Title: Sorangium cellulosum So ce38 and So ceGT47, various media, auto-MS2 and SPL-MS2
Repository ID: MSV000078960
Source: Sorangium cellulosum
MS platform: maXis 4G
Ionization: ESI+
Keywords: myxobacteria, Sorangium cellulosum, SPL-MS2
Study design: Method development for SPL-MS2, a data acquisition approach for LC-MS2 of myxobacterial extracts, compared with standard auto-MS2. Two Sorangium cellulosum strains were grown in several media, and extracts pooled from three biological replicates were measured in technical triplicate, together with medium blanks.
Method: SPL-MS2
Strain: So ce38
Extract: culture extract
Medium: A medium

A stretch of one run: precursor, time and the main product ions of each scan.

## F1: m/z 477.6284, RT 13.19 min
147.1175(0.10)
175.1493(0.13)
229.1961(0.05)
285.2202(0.05)
303.2318(1.00)
304.2354(0.26)

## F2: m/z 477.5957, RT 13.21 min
147.1180(0.02)
156.1038(0.05)
175.1472(0.04)
229.1958(0.02)
303.2320(0.41)
304.2350(0.09)
432.3112(1.00)
433.3141(0.30)
434.3197(0.06)
449.3372(0.04)
450.3380(0.03)
454.2907(0.06)
455.2990(0.03)
459.7737(0.03)
460.2690(0.02)

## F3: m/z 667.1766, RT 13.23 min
303.2316(0.21)
304.2376(0.05)
341.1783(0.06)
432.3116(1.00)
433.3134(0.35)
434.3171(0.07)
435.3170(0.04)
449.3390(0.06)
451.2841(0.24)
451.7831(0.05)
452.2869(0.04)
454.2931(0.09)
460.2732(0.03)
470.2560(0.13)
471.2598(0.06)
478.3723(0.03)
599.3356(0.13)
600.3414(0.04)

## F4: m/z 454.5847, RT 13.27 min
152.0702(0.11)
284.1630(0.20)
325.2131(1.00)
326.2169(0.28)
327.2213(0.16)
340.2214(0.14)
341.1805(0.11)
342.1827(0.15)
348.2127(0.17)

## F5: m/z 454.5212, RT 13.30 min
303.2330(0.42)
325.2130(1.00)
326.2164(0.67)

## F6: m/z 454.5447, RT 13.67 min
284.1681(0.17)
297.1797(0.25)
325.2141(1.00)
326.2149(0.23)

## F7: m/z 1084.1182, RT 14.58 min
223.1481(0.02)
439.2586(0.03)
491.3283(0.11)
492.3319(0.04)
493.3359(0.02)
496.3244(0.02)
509.3381(0.04)
510.3430(0.02)
535.3170(0.09)
536.3190(0.04)
553.3283(1.00)
554.3308(0.45)
555.3370(0.11)

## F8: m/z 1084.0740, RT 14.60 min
491.3269(0.17)
492.3306(0.04)
496.3274(0.02)
509.3380(0.05)
510.3389(0.02)
535.3172(0.08)
536.3175(0.04)
553.3277(1.00)
554.3306(0.42)
555.3333(0.09)
556.3355(0.03)

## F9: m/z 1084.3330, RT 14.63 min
491.3279(0.14)
492.3317(0.07)
509.3389(0.03)
535.3163(0.07)
536.3203(0.03)
553.3281(1.00)
554.3309(0.42)
555.3345(0.09)

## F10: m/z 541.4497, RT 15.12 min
497.3323(0.05)
541.4494(1.00)

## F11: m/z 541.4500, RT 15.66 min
282.2774(0.04)
541.4503(1.00)

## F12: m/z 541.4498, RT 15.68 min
282.2783(0.05)
541.4505(1.00)

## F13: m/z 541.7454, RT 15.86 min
337.2637(1.00)
338.2680(0.17)
349.2601(0.16)

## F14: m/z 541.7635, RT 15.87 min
200.1320(0.17)
337.2642(1.00)
338.2674(0.26)
350.2652(0.13)
353.2639(0.14)

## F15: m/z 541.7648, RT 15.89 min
200.1303(0.26)
205.1956(0.08)
313.2713(0.09)
337.2642(1.00)
338.2674(0.20)

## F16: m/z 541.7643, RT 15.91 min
200.1300(0.08)
205.1943(0.05)
313.2727(0.08)
331.2835(0.04)
337.2634(1.00)
338.2660(0.20)
339.2686(0.06)
353.2643(0.04)
359.2506(0.03)
524.3845(0.04)
525.3808(0.04)

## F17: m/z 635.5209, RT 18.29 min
180.0433(0.06)
241.2519(0.06)
267.2707(0.04)
269.2843(0.70)
270.2876(0.25)
285.2791(0.25)
286.2813(0.12)
383.2557(0.22)
495.4752(0.05)
495.5117(0.10)
593.4886(0.59)
594.4918(0.18)
595.4919(0.07)
622.5096(0.06)
635.5216(1.00)

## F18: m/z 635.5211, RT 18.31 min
180.0420(0.04)
211.2448(0.04)
269.2844(0.54)
270.2866(0.12)
285.2773(0.20)
365.2446(0.09)
383.2564(0.08)
384.2590(0.05)
495.5135(0.08)
593.4898(0.36)
594.4942(0.13)
595.4895(0.06)
623.5159(0.04)
635.5203(1.00)

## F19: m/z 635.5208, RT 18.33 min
211.2438(0.06)
241.2539(0.05)
269.2837(0.72)
270.2866(0.23)
285.2787(0.33)
365.2470(0.07)
383.2563(0.19)
495.5129(0.13)
496.5100(0.05)
593.4884(0.65)
594.4916(0.27)
595.5020(0.06)
635.5209(1.00)
